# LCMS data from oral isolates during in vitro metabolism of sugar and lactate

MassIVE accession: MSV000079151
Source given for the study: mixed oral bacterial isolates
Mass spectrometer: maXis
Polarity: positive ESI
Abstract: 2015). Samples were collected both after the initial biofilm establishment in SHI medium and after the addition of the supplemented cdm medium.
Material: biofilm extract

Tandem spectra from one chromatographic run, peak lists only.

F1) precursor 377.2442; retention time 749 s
377.2429 100
375.2468 20
198.0720 18
357.1909 16
149.0096 15
339.2261 15
189.0025 14
241.0694 14
269.0965 14
209.0885 14
253.0461 14
375.2957 13
295.1290 13
219.7890 12
354.1995 12
90.9762 11
217.1974 11
228.9010 10

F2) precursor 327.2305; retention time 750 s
286.3127 100
284.2991 63
269.2271 58
135.1204 50
261.8817 41
109.1055 38
149.1335 38
213.0786 38
175.1510 36
314.1479 35
287.1021 33
284.0215 30
285.1227 30
266.2613 28
177.1637 27
325.2190 25
285.3075 21
325.1672 19

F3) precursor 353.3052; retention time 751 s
353.3026 100
312.2411 11
331.3055 9
184.0832 6
329.2368 6
157.1093 5
241.1559 5
351.2615 5
238.1581 5
139.0770 5
125.0130 5
339.1340 4
210.7984 4
311.2178 4
333.3135 4
269.0964 4
205.1588 4
129.0730 4

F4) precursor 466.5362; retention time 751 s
466.5343 100
464.3380 14
346.2997 13
427.0604 13
240.2758 12
427.2619 12
382.1769 12
322.2310 11
464.2376 11
177.1689 11
340.2315 11
357.2353 11
240.0754 11
336.2339 10
464.2017 10
293.1902 10
425.2896 10
383.1875 10

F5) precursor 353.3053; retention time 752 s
353.3017 100
184.0728 16
282.2533 14
207.9791 13
331.3043 13
176.1585 11
242.0994 11
351.2426 10
351.2765 10
139.9868 10
111.9720 10
269.2238 9
284.0717 9
314.2855 9
194.1951 9
339.2256 9
312.2390 9
313.2936 9

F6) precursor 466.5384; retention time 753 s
466.5336 100
339.2106 18
321.2140 17
242.2883 14
427.3689 13
336.1718 13
445.8017 10
324.2096 10
454.2155 9
383.1918 9
255.0635 9
130.9406 9
215.0732 9
322.2132 9
382.3297 9
392.3092 9
214.2509 9
409.3479 9

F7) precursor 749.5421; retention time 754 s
749.5394 100
746.5903 29
184.0736 25
709.5160 15
570.5042 12
746.4996 12
260.9452 11
164.0084 11
121.1001 10
404.3438 10
589.5379 10
481.2554 10
476.3477 9
593.3382 9
745.5975 9
327.2195 9
709.3888 9
339.2146 8

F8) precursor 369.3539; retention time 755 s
369.3499 100
95.0837 21
184.0703 17
215.1861 17
109.1013 16
179.1772 15
310.3086 15
248.2411 15
147.1174 15
157.1068 14
243.2185 14
331.2196 14
339.2219 14
234.2370 14
367.3344 14
189.1655 13
310.1255 13
149.1347 13

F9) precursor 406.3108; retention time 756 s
406.3062 100
109.1034 13
336.2558 13
384.1140 13
388.2439 13
229.1901 12
184.0773 12
132.9890 11
222.1527 10
254.1553 10
266.1648 10
171.0272 10
396.2728 10
368.2008 10
339.2292 10
145.0951 9
367.2658 9
357.2360 8

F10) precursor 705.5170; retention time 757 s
184.0751 100
705.5120 59
563.5403 55
564.5384 21
562.5209 12
312.2284 12
97.1028 11
703.5496 11
561.5256 11
702.5447 10
308.2973 10
199.0619 9
315.1893 9
565.5440 9
563.9184 9
158.9607 9
703.5954 9
304.2621 9

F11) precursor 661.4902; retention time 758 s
661.4828 100
313.2737 12
558.1610 11
659.4156 10
354.3043 10
331.2241 10
642.3865 9
617.1882 9
184.0666 9
327.2735 8
353.3014 8
244.1661 8
454.8860 8
363.1660 7
477.3385 7
373.9090 7
357.2097 7
309.1905 7

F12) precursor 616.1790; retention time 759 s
616.1698 100
557.1675 35
217.0858 28
614.4378 25
506.3907 24
421.9062 23
558.1542 22
363.3213 22
559.1544 22
604.7896 22
575.1696 21
135.0001 20
614.1836 19
455.3274 19
526.7944 19
555.1824 19
466.9944 18
296.1349 18

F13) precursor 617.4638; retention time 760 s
617.4565 100
475.9840 17
539.9954 13
498.1609 11
574.4061 11
477.9878 10
146.9903 10
393.9820 10
494.0128 10
391.9753 9
557.1589 9
310.0098 9
227.1249 8
351.9569 8
373.2703 8
311.1532 7
433.1729 7
145.1023 7

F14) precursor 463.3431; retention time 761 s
463.3372 100
463.3423 86
95.0837 46
341.1783 44
296.1588 43
226.9570 39
440.8152 38
460.3308 35
401.1047 34
174.9113 34
419.2982 31
443.3510 30
447.1682 30
461.3317 30
176.0739 28
461.2686 28
425.3182 27
404.2116 27

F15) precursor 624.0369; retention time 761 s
622.0295 100
540.0052 13
393.9716 12
475.9948 6
558.0168 6
455.9884 5
477.9907 5
290.9287 5
624.0303 4
331.9555 4
289.9455 3
351.9555 2
248.9763 2
391.9803 2
415.9783 2
287.9471 2
413.9787 2
352.9449 2

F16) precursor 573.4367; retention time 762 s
573.4333 100
570.3875 11
553.3442 11
502.3102 9
450.8708 8
247.0635 8
554.3465 8
158.9606 7
200.9532 7
417.7795 7
510.2719 7
529.2913 7
101.0587 7
338.9690 7
411.3812 7
489.3370 7
532.3267 7
270.9800 6

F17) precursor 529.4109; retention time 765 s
529.4053 100
375.1990 11
323.9156 10
442.2281 10
527.4594 9
351.6718 9
329.2022 9
527.3973 8
268.0656 8
460.2111 8
409.3693 8
226.9600 7
380.2741 7
375.2530 7
353.2148 7
507.1477 7
437.2955 7
378.2118 6

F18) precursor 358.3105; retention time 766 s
358.3074 100
124.9996 23
184.0726 23
253.2676 14
310.3007 14
265.2611 12
270.0276 12
107.0881 11
315.2353 10
184.8855 10
341.2987 9
248.7399 9
264.2669 8
149.1310 8
339.3465 7
351.3062 7
139.0700 6
356.2811 6

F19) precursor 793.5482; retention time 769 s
542.4866 100
666.4840 98
725.5513 76
793.5472 61
726.5546 56
184.0741 43
543.4897 42
727.5558 24
790.5343 17
521.4954 16
728.5750 15
249.2612 14
121.1164 14
150.1266 14
638.9054 14
667.4758 13
613.5031 13
146.9805 13

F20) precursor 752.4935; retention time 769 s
752.4854 100
709.5134 29
164.0084 25
726.5587 24
711.5673 23
184.0747 21
590.5550 21
185.0750 19
542.4828 19
441.2415 17
472.8530 17
462.9562 17
589.5501 17
109.1025 16
599.5092 16
570.5240 15
666.4717 15
694.5353 14

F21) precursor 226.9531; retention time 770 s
184.2094 100
118.9643 84
145.9319 83
147.1182 83
130.9496 77
210.1314 71
110.1077 67
163.9294 65
186.9587 65
181.0950 64
158.9631 61
143.9562 55
115.9683 52
115.9833 33

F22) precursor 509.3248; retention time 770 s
509.3308 100
285.9262 30
229.1629 28
446.3816 27
301.2145 26
474.3168 26
264.2753 25
269.3053 25
348.9861 24
493.2964 23
507.3501 23
199.1124 22
500.4207 21
272.8605 21
373.8857 21
471.3266 21
231.1556 20
507.3061 20

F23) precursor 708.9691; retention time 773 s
184.0724 100
708.9662 61
185.0773 44
705.5778 40
706.5854 26
186.0780 14
704.5854 12
564.5439 12
187.0812 7
270.9800 7
183.0123 7
264.2637 7
491.8742 7
125.0012 6
566.5583 6
356.3336 6
330.9234 6
377.2256 6

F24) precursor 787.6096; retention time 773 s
184.0724 100
185.0755 16
785.5887 15
125.0018 14
785.4988 13
151.1305 10
784.5851 9
785.6484 9
725.5570 9
551.5200 8
525.3565 8
149.1310 8
784.5060 8
543.4981 8
147.1182 8
498.9038 8
200.9475 8
461.3005 8

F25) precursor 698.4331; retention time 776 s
664.4441 100
664.9442 58
184.0751 52
665.4426 29
665.9424 15
120.9712 11
675.9401 11
312.2072 8
662.9333 8
528.8121 8
666.4458 8
226.9503 8
621.4572 8
696.4747 8
561.5220 7
217.1029 7
619.4743 7
626.1295 7

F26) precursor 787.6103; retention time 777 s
184.0758 100
125.0033 12
701.3888 8
726.5693 8
393.2719 8
384.0051 7
150.1308 7
783.5063 7
785.5953 6
446.3740 6
732.5233 6
185.0817 6
226.9535 6
293.8719 6
432.2587 6
270.9867 6
508.5753 6
187.0724 6

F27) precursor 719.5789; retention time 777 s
184.0755 100
577.5598 78
717.5917 40
686.4470 34
717.5225 33
717.9883 22
253.1944 22
292.1720 22
667.5170 21
578.5630 21
447.9173 20
185.0812 20
404.9407 20
677.4258 20
372.8325 20
377.1836 19
444.8616 19
643.4178 18

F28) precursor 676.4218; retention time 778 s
642.4372 100
642.9412 54
643.4360 41
200.9549 18
673.4977 11
343.2915 10
653.4431 10
379.2734 10
385.3633 10
540.8974 10
642.3442 9
536.5431 9
559.2327 9
352.9008 9
579.4518 9
531.1493 9
226.9557 8
388.8679 8

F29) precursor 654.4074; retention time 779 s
620.4170 100
620.9189 56
621.4124 32
621.9271 16
270.9728 9
616.1838 9
283.2646 8
311.2872 8
371.3653 7
135.0021 7
651.4530 7
294.2093 6
255.0976 6
503.4709 6
450.9766 6
163.9998 6
229.9944 6
333.2004 6

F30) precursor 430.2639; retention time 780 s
358.3103 100
430.2610 45
226.9516 25
158.9658 23
394.2891 17
390.2977 17
427.3508 16
136.9332 16
428.4271 15
297.1257 15
220.9294 14
289.1289 13
196.1107 13
227.9536 13
417.2268 13
427.3033 12
184.0747 12
363.2875 11

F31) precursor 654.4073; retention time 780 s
620.4102 100
620.9079 77
621.4100 29
226.9505 25
616.1769 18
448.9547 14
457.8111 14
563.4410 13
598.9020 13
652.4342 13
244.8446 12
150.1243 12
639.4343 12
135.0025 12
174.9509 12
217.0977 12
501.2229 12
360.2064 11

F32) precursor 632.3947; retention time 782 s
598.3936 100
598.8956 51
599.4026 29
599.8994 15
309.2887 11
226.9464 11
359.2226 10
467.4121 10
629.0995 10
569.4047 9
326.1909 9
97.0657 8
109.0993 8
183.1740 8
615.5906 8
265.1439 8
630.4119 8
629.7635 7

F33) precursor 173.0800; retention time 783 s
173.0772 100
159.0931 18
171.1131 11
145.0747 9
134.0952 8
116.0498 7
158.0950 7
135.1019 6
116.0970 5

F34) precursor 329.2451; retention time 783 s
329.2422 100
327.2316 36
286.2806 21
210.1344 13
215.2104 12
158.9582 10
173.1601 10
108.0438 9
287.2942 9
296.2960 8
175.1035 8
261.1253 7
269.2825 7
263.1940 7
313.1786 7
327.2915 7
303.2527 7
308.9001 7

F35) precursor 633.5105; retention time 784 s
633.5070 100
292.1975 21
631.4818 19
329.2464 16
631.4451 11
249.1922 10
293.2046 8
631.3923 8
631.5399 8
630.5385 7
184.1772 7
587.1299 6
150.1276 6
630.4491 6
93.0723 6
587.3518 6
383.3149 6
598.3830 6

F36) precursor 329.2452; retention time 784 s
329.2423 100
327.2246 15
286.2843 13
287.2874 9
289.2472 9
187.1084 7
123.1155 6
289.1592 6
313.8727 6
98.1056 6
312.1686 6
140.9964 5
218.8782 5
285.2763 5
268.2684 5
293.2106 5
200.8517 4
326.7768 3

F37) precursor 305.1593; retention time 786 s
305.1564 100
267.2127 14
303.1398 11
271.1275 11
271.2324 11
163.1506 10
217.0946 10
163.9115 9
261.1381 9
285.2771 8
195.0473 8
210.1689 8
227.2119 8
303.2839 8
211.1366 5

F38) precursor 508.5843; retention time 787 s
508.5785 100
270.3193 9
490.9518 9
381.3376 9
189.1419 8
200.9502 8
184.0637 8
443.3004 8
256.2979 8
329.2383 8
240.0474 8
283.1799 7
373.2107 7
130.0697 7
435.2170 7
243.1500 7
271.2748 7
289.0947 7

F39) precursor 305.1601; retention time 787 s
305.1582 100
109.0992 10
107.9609 9
210.1817 8
290.2632 8
218.9281 7
303.1346 6
295.3202 4

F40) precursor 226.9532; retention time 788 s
163.9623 100
210.1081 94
128.1452 80
211.1132 77
128.1047 75
211.1363 71
185.1127 69
225.1435 68
187.9534 65
204.9733 65
181.0948 62
128.0664 49
184.0933 49
140.1374 43

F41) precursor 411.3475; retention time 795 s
411.3471 100
313.1609 15
352.3289 15
373.3045 15
301.1382 14
173.1496 14
346.9851 13
409.3302 12
184.0692 12
227.9534 12
249.8019 10
134.0675 10
302.1411 8
116.0476 7

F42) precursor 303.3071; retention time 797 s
301.1725 100
301.2148 79
303.3042 51
93.0666 50
107.9610 49
154.0807 44
137.1265 41
172.1220 38
301.1458 38
301.8058 30
232.1128 29

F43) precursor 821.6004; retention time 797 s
821.5968 100
819.5795 9
756.5543 7
396.2607 7
135.0093 7
413.2648 6
226.9480 6
189.0188 6
743.6040 6
317.2028 6
306.8712 6
819.4393 6
199.1264 6
361.3098 6
481.2733 6
377.2216 6
661.4304 6
414.2666 5

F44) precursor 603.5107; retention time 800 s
603.5098 100
287.1759 9
226.9551 8
401.9339 8
359.3640 7
357.1942 7
243.9420 6
601.4763 6
388.3219 6
265.9615 6
171.1181 5
479.8414 5
270.9745 5
369.8941 5
416.9701 5
250.1731 5
601.9392 5
499.1480 4

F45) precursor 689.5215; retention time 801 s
689.5172 100
687.1296 5
550.4877 3
158.9663 3
184.0732 2
150.1339 2
158.0136 2
270.2238 2
384.3206 2
254.1329 2
405.2365 2
687.8643 2
337.2125 2
551.4545 2
664.7820 2
216.9245 2
454.2323 2
485.9249 2

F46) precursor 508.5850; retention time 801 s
508.5801 100
430.9060 14
301.2148 9
223.0939 8
451.0314 7
424.1944 7
441.3376 7
256.2995 7
188.0651 6
146.1013 6
484.9690 6
135.0070 6
254.2821 6
445.3142 6
207.0273 5
266.1532 5
506.1176 5
243.9453 5

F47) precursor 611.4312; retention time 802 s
611.4233 100
150.1280 27
439.3177 25
173.0737 18
609.7281 16
289.2234 14
200.9503 14
135.1081 13
184.0800 13
239.9676 13
270.9794 13
275.1731 13
478.9354 13
568.9815 12
158.9606 12
227.2089 12
436.3307 12
313.1747 12

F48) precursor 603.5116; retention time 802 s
603.5030 100
601.4784 22
600.4025 20
129.9880 20
303.2007 20
317.1759 20
599.9101 19
543.3527 19
217.0330 18
325.1849 18
157.0319 17
601.5734 17
318.1747 16
176.0713 16
564.4365 16
128.9509 15
180.0042 14
141.0886 14

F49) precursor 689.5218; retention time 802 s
689.5148 100
686.4435 8
150.1266 8
687.7935 7
226.9540 6
549.4745 4
687.1415 4
212.9100 4
265.2352 4
687.4905 4
302.2173 3
297.1735 3
164.0823 3
187.1465 3
539.9947 3
633.5093 3
339.9407 3
648.4280 3

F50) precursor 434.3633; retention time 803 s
434.3599 100
187.1465 12
393.2833 12
397.2518 12
252.8719 11
432.2208 11
363.2910 10
393.3228 10
252.9890 9
364.1335 9
216.9216 9
392.3072 9
297.1838 8
320.8748 8
366.1339 8
359.2850 7
344.2325 7
228.9521 7

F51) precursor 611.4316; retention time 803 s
200.9529 100
609.3970 92
336.9253 79
255.2287 74
608.4625 70
589.4324 69
226.9450 68
577.4007 66
608.4301 66
158.9657 60
148.1192 59
588.8817 58
195.0930 57
410.8445 56
406.9530 53
544.9219 53
555.4341 53
583.3842 53

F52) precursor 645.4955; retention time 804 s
645.4911 100
150.1291 7
643.4257 6
576.4542 5
638.3774 4
173.0797 3
639.0815 3
226.9570 3
261.1123 3
567.3497 3
174.0858 3
135.0186 3
321.2278 3
642.3761 3
311.2094 2
348.1502 2
361.1850 2
511.9187 2

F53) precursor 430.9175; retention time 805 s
226.9513 100
158.9616 20
429.3104 17
195.0974 13
186.0618 13
129.9813 12
429.2800 11
90.9742 10
252.8687 9
199.0506 8
251.0807 8
320.8606 8
428.3692 8
395.3621 8
428.4101 8
227.9565 8
216.9334 7
326.8811 7

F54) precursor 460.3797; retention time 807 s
460.3767 100
185.8935 5
418.3329 5
166.0819 5
236.9832 5
357.2245 5
388.8283 5
390.9699 5
457.3596 4
265.9584 4
268.9625 4
136.1216 4
293.8755 4
458.3943 3
458.3181 3
200.9504 2

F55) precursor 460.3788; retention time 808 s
460.3750 100
457.3084 7
418.3334 7
458.4659 6
211.0874 6
381.2524 6
176.1083 5
210.1776 5
216.9275 5
332.9793 5
427.2659 5
164.1537 5
327.0070 5
458.3258 4
132.9935 4
324.8549 4
440.3432 4
123.0846 4

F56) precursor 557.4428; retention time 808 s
557.4373 100
369.2746 12
120.0892 12
129.9858 10
475.3664 10
554.3594 10
487.4133 10
381.3224 10
245.0407 10
320.8570 10
200.9474 9
420.8809 9
338.9690 9
401.3359 9
173.0828 9
184.8855 9
276.9488 9
320.2513 9

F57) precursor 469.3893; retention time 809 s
469.3868 100
467.5385 11
200.9483 6
425.3429 5
427.3482 5
250.8852 4
270.2435 4
129.9926 3
226.9528 3
426.3454 3
466.5413 3
135.0001 3
296.8683 3
170.1148 3
216.9304 3
184.8882 3
270.9746 2
456.4066 2

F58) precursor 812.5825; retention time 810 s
150.1285 100
184.0731 14
151.1316 10
809.5765 6
135.1018 5
810.5833 3

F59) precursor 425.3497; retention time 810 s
417.3160 100
133.0520 62
297.8738 60
299.9555 57
270.9703 56
351.1123 56
95.0837 54
177.9937 54
293.1050 52
423.3919 52
135.0029 51
218.9135 45
423.1540 45
257.2995 44
173.0816 43
202.8960 43
289.9211 42
349.3507 40

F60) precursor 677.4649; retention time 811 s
677.4577 100
211.0960 13
489.3529 13
184.0734 13
228.1397 9
663.4423 9
200.9530 9
421.2193 8
483.3683 8
495.3229 7
675.4203 7
325.2100 7
505.3539 7
542.9105 7
317.1390 7
472.8940 7
523.3604 7
439.1996 6

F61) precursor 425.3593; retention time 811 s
425.3579 100
310.8326 12
288.9281 11
320.8641 10
410.3202 10
344.2103 10
150.1266 9
135.1134 9
173.1339 8
383.3029 8
362.1652 8
423.3136 7
182.0846 6
244.0696 6
243.8209 6
349.1832 5
330.1526 4

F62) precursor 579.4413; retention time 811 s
579.4393 100
195.0964 17
270.9866 16
361.2956 15
577.4495 15
576.3633 14
239.2404 13
247.9214 13
151.1305 13
205.0789 13
535.4996 13
306.8885 12
577.5694 12
577.3917 12
498.4815 12
307.9738 11
326.9026 11
509.8359 11

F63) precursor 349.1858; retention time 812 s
349.1864 100
184.0746 12
247.0479 12
347.2113 10
197.9742 10
347.1853 9
347.2854 9
218.9105 9
213.0117 9
230.0374 9
305.2208 7
333.2698 6
264.2733 5

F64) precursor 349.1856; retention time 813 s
349.1876 100
197.0257 18
233.2359 14
109.1034 13
347.2334 13
124.9662 13
264.2719 12
229.0421 12
256.2725 11
197.9738 10
347.1667 9
270.0700 9
205.0846 8
346.3815 7

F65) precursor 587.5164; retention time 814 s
250.1783 100
587.5101 28
251.1785 16
584.8700 15
135.0004 15
553.3672 15
270.9832 14
188.0705 13
132.9865 13
319.1479 13
217.0739 12
409.3047 12
173.0762 12
452.8758 12
280.3038 12
269.9391 11
299.1664 11
463.3529 11

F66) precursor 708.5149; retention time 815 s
495.2639 100
708.5087 58
663.4547 48
551.3311 44
496.2661 35
439.2021 32
552.3282 25
664.4590 19
607.3811 15
608.3936 15
497.2708 12
665.4602 12
270.9931 11
226.9479 11
216.9256 10
686.7841 10
705.9841 9
217.9310 9

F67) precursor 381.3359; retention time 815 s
381.3349 100
226.9519 8
197.1430 8
346.3699 8
158.9600 8
175.9603 7
259.0486 7
243.9421 7
296.3369 6
123.1154 6
184.8854 6
379.2227 5
285.2568 3

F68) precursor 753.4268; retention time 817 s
685.4294 100
686.4359 47
753.4223 20
751.5283 15
687.4421 12
750.5273 11
120.9653 11
226.9505 10
613.5496 8
551.3656 8
150.1315 7
184.0707 7
135.0028 6
611.5149 6
579.4203 6
216.9264 6
430.9183 6
175.1350 6

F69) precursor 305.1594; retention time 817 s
305.1560 100
303.1446 11
262.1552 9
139.1192 7
125.0975 7
238.9018 4

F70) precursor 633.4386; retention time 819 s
633.4310 100
631.4424 20
490.3436 18
430.9190 17
226.9688 14
631.5519 14
181.0847 13
613.4683 12
155.1075 12
327.8243 12
440.9529 12
631.4018 12
270.9832 12
328.2532 12
329.2130 11
291.0539 11
514.9533 11
174.1198 11

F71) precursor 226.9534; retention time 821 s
158.9630 100
167.1461 61
210.1054 57
166.0844 55
184.2031 54
166.1691 52
184.0910 47
145.9545 46
143.9605 45
142.1565 42
115.9640 41
225.1355 41
167.1814 39
225.2016 36
208.1713 35
128.1431 32
123.1176 30
183.0934 30

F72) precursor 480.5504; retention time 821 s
480.5445 100
441.3062 28
256.2614 24
226.9509 23
243.9483 15
447.7912 13
478.3475 13
298.3135 13
242.2882 13
218.9193 13
462.4253 13
353.0577 12
158.9606 12
216.9162 12
173.1391 11
205.1217 11
411.1026 11
392.2261 11

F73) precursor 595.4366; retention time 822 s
595.4308 100
423.3234 22
310.3165 19
424.3251 19
593.5040 16
404.9760 12
218.9782 12
331.1912 12
576.6021 11
158.9666 11
422.8222 11
303.8871 11
309.3338 11
122.0709 10
311.2957 10
226.9539 9
258.9365 9
200.9503 9

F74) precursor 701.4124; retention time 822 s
184.0719 100
563.5384 79
226.9559 43
701.4064 40
564.5399 23
430.9169 21
295.9499 16
243.9359 15
570.8247 14
698.9688 14
159.9683 13
392.3286 12
615.0172 12
135.0070 12
151.1373 12
477.9123 12
346.2366 11
467.3986 11
